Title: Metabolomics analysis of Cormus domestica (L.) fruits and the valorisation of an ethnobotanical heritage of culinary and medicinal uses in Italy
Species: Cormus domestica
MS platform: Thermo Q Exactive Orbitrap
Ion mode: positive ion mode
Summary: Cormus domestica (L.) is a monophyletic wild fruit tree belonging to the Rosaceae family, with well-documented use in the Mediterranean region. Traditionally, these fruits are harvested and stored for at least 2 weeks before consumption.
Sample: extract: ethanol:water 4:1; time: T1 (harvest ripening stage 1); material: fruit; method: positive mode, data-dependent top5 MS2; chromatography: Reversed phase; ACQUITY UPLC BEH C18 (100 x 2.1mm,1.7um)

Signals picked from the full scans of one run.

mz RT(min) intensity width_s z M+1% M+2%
641.365 9.97 4.9e6 3 1 44 -
324.253 9.97 4.8e6 2 - - -
107.049 9.97 4.6e6 3 - - -
360.362 9.98 6.7e6 4 1 37 -
387.221 9.98 4.8e6 3 2 38 -
685.392 9.98 4.2e6 4 1 43 -
74.379 9.98 3.8e6 3 - - -
729.418 9.98 3.4e6 4 1 43 -
195.101 9.98 3.2e6 7 - - -
74.377 9.98 2.9e6 3 - - -
79.271 9.98 2.7e6 3 - - -
73.828 9.98 2.3e6 3 - - -
79.269 9.98 2.1e6 4 - - -
73.827 9.98 1.7e6 3 - - -
74.490 9.98 1.4e6 3 - - -
74.489 9.98 1.1e6 3 - - -
445.278 9.99 6.2e6 4 2 53 -
467.291 9.99 5.5e6 2 2 45 -
884.593 9.99 4.7e6 2 1 49 -
409.234 9.99 4.0e6 3 2 53 -
823.541 9.99 3.5e6 3 1 60 -
407.287 9.99 3.2e6 4 2 49 -
933.575 9.99 2.6e6 3 - - -
464.813 9.99 2.5e6 2 - - -
773.444 9.99 2.3e6 3 - - -
468.250 9.99 1.7e6 3 - - -
84.162 9.99 1.5e6 3 - - -
817.470 9.99 1.5e6 3 - - -
465.241 9.99 1.5e6 3 - - -
84.161 9.99 1.4e6 3 - - -
825.457 9.99 8.5e5 3 - - -
509.268 9.99 7.0e5 3 - - -
451.314 10.00 6.2e6 3 2 54 -
429.301 10.00 5.8e6 4 2 60 -
519.831 10.00 5.7e6 3 2 64 -
473.326 10.00 5.0e6 3 2 49 -
544.321 10.00 3.4e6 3 - - -
541.844 10.00 3.2e6 3 2 54 -
495.842 10.00 1.8e6 3 - - -
511.317 10.00 1.8e6 3 - - -
566.335 10.00 1.8e6 2 - - -
293.209 10.00 1.7e6 4 - - -
928.619 10.00 1.6e6 3 - - -
446.236 10.00 1.5e6 3 - - -
424.224 10.00 1.5e6 4 - - -
298.274 10.00 1.1e6 3 - - -
280.263 10.00 7.9e5 4 - - -
320.256 10.02 3.5e6 4 - - -
249.182 10.02 1.3e6 3 - - -
373.162 10.02 1.3e6 3 - - -
481.365 10.02 1.0e6 4 - - -
467.349 10.02 8.0e5 5 - - -
428.373 10.03 2.0e6 2 - - -
322.272 10.03 1.8e6 2 - - -
473.362 10.03 1.7e6 5 - - -
279.193 10.03 1.1e6 3 - - -
455.352 10.03 9.9e5 3 - - -
463.339 10.03 5.9e5 25 - - -
319.224 10.04 2.3e6 8 1 23 -
283.224 10.04 2.0e6 5 - - -
331.260 10.04 1.2e6 3 - - -
228.232 10.06 3.2e6 3 - - -
250.214 10.06 2.0e6 2 - - -
274.214 10.07 2.0e6 10 - - -
252.232 10.07 1.1e6 10 - - -
499.375 10.07 8.3e5 3 - - -
391.318 10.08 4.1e6 3 - - -
307.224 10.08 2.1e6 8 - - -
301.214 10.08 6.1e5 6 - - -
353.266 10.10 3.3e6 4 - - -
104.107 10.10 2.5e6 4 - - -
262.214 10.10 2.2e6 2 - - -
240.232 10.10 1.6e6 2 - - -
311.219 10.10 8.7e5 4 - - -
445.328 10.10 5.7e5 5 - - -
483.380 10.11 3.9e6 3 1 32 -
419.313 10.11 2.2e6 5 1 24 -
269.209 10.11 8.2e5 5 - - -
321.240 10.12 6.3e6 4 1 20 -
311.294 10.12 4.6e6 3 1 22 -
293.209 10.12 2.1e6 4 - - -
313.273 10.12 2.0e6 4 - - -
162.992 10.12 9.7e5 33 - - -
328.321 10.12 7.2e5 3 - - -
291.229 10.12 6.4e5 22 - - -
675.470 10.14 3.3e6 3 - - -
299.258 10.14 1.4e6 5 - - -
304.300 10.14 1.4e6 5 - - -
349.235 10.14 8.1e5 14 - - -
465.355 10.14 7.2e5 7 - - -
285.242 10.14 6.8e5 7 - - -
401.302 10.15 7.1e5 3 - - -
312.362 10.16 4.3e6 3 1 19 -
391.245 10.16 1.9e6 3 - - -
355.152 10.16 1.2e6 4 - - -
389.302 10.16 1.2e6 8 - - -
485.112 10.18 2.0e6 3 - - -
140.068 10.18 1.5e6 18 - - -
335.292 10.18 1.5e6 4 - - -
409.346 10.18 1.4e6 6 1 35 -
309.241 10.18 1.1e6 12 - - -
327.250 10.18 8.8e5 4 - - -
463.266 10.18 5.4e5 5 - - -
331.224 10.19 2.5e6 7 1 21 -
235.205 10.19 1.0e6 5 - - -
379.245 10.19 7.8e5 6 - - -
323.255 10.20 5.8e6 3 1 17 -
477.334 10.20 3.9e6 3 - - -
283.263 10.20 2.5e6 5 - - -
363.250 10.20 6.1e5 17 - - -
312.184 10.22 3.3e6 3 - - -
421.328 10.22 9.2e5 6 - - -
455.351 10.23 4.2e6 6 1 39 -
325.235 10.23 2.9e6 3 - - -
437.341 10.23 2.0e6 6 1 31 -
369.384 10.23 1.7e6 3 - - -
307.260 10.23 1.7e6 4 - - -
589.341 10.23 1.7e6 6 1 34 -
293.246 10.23 1.2e6 6 - - -
205.158 10.23 1.0e6 5 - - -
207.174 10.23 1.0e6 6 - - -
395.313 10.23 9.4e5 3 - - -
463.302 10.23 7.6e5 5 - - -
189.163 10.23 7.3e5 9 - - -
419.276 10.23 7.2e5 4 - - -
429.261 10.23 7.1e5 10 - - -
427.356 10.23 6.6e5 3 - - -
425.109 10.23 5.4e5 10 - - -
339.250 10.23 5.3e5 10 - - -
361.271 10.23 5.3e5 7 - - -
261.221 10.24 2.3e6 5 1 24 -
323.305 10.24 1.6e6 5 - - -
507.329 10.24 6.2e5 4 - - -
551.355 10.24 5.7e5 4 - - -
104.107 10.26 5.0e6 3 - - -
316.204 10.26 3.1e6 5 1 23 -
407.313 10.26 2.8e6 7 1 31 -
430.389 10.26 2.2e6 3 - - -
337.235 10.26 1.7e6 5 - - -
262.214 10.26 1.5e6 4 - - -
240.232 10.26 1.5e6 2 - - -
362.200 10.26 1.3e6 5 - - -
368.217 10.26 7.0e5 6 - - -
363.287 10.27 6.8e6 3 1 24 -
500.274 10.27 5.2e6 3 - - -
297.240 10.27 3.9e6 6 1 18 -
293.209 10.27 2.4e6 4 - - -
371.162 10.27 1.6e6 12 - - -
341.305 10.27 1.1e6 3 - - -
355.320 10.27 1.0e6 3 - - -
309.276 10.27 7.1e5 10 - - -
323.294 10.27 6.9e5 5 - - -
141.958 10.28 1.5e6 10 - - -
288.230 10.28 1.0e6 2 - - -
343.284 10.28 8.4e5 7 - - -
493.312 10.28 7.5e5 4 - - -
151.096 10.28 6.7e5 6 - - -
209.114 10.28 6.6e5 62 - - -
266.248 10.28 6.5e5 4 - - -
403.318 10.30 4.3e6 3 - - -
380.337 10.30 1.6e6 6 - - -
257.190 10.30 1.5e6 5 - - -
381.336 10.30 9.6e5 4 - - -
363.310 10.30 9.4e5 4 - - -
195.123 10.30 6.5e5 6 - - -
336.310 10.30 6.5e5 5 - - -
505.386 10.30 5.6e5 5 - - -
468.389 10.31 2.4e6 5 1 30 -
641.381 10.31 2.4e6 5 1 45 -
424.363 10.31 1.8e6 5 1 27 -
399.178 10.31 9.6e5 3 - - -
380.245 10.31 7.1e5 7 - - -
407.336 10.31 6.6e5 4 - - -
292.203 10.32 5.2e6 3 - - -
517.370 10.32 4.7e6 6 1 30 -
344.217 10.32 3.8e6 3 - - -
561.397 10.32 3.0e6 6 1 28 -
512.415 10.32 2.6e6 6 1 32 -
605.423 10.32 1.8e6 5 1 45 -
354.172 10.32 1.8e6 2 - - -
556.441 10.32 1.5e6 5 1 35 -
227.125 10.32 1.4e6 120 - - -
649.449 10.32 1.3e6 5 1 31 -
323.219 10.32 1.2e6 6 - - -
447.344 10.32 7.3e5 7 - - -
402.258 10.32 6.2e5 8 - - -
237.221 10.34 4.9e6 3 - - -
299.305 10.34 3.6e6 3 - - -
362.166 10.34 3.5e6 3 - - -
364.163 10.34 1.9e6 3 - - -
600.467 10.34 1.2e6 5 1 33 -
644.494 10.34 7.7e5 5 - - -
693.475 10.34 7.5e5 5 - - -
105.110 10.35 3.5e6 3 - - -
610.309 10.35 3.3e6 3 - - -
271.658 10.35 3.2e6 3 - - -
291.630 10.35 3.0e6 3 - - -
349.307 10.35 6.8e5 5 - - -
258.623 10.36 3.9e6 3 - - -
329.245 10.36 1.7e6 4 - - -
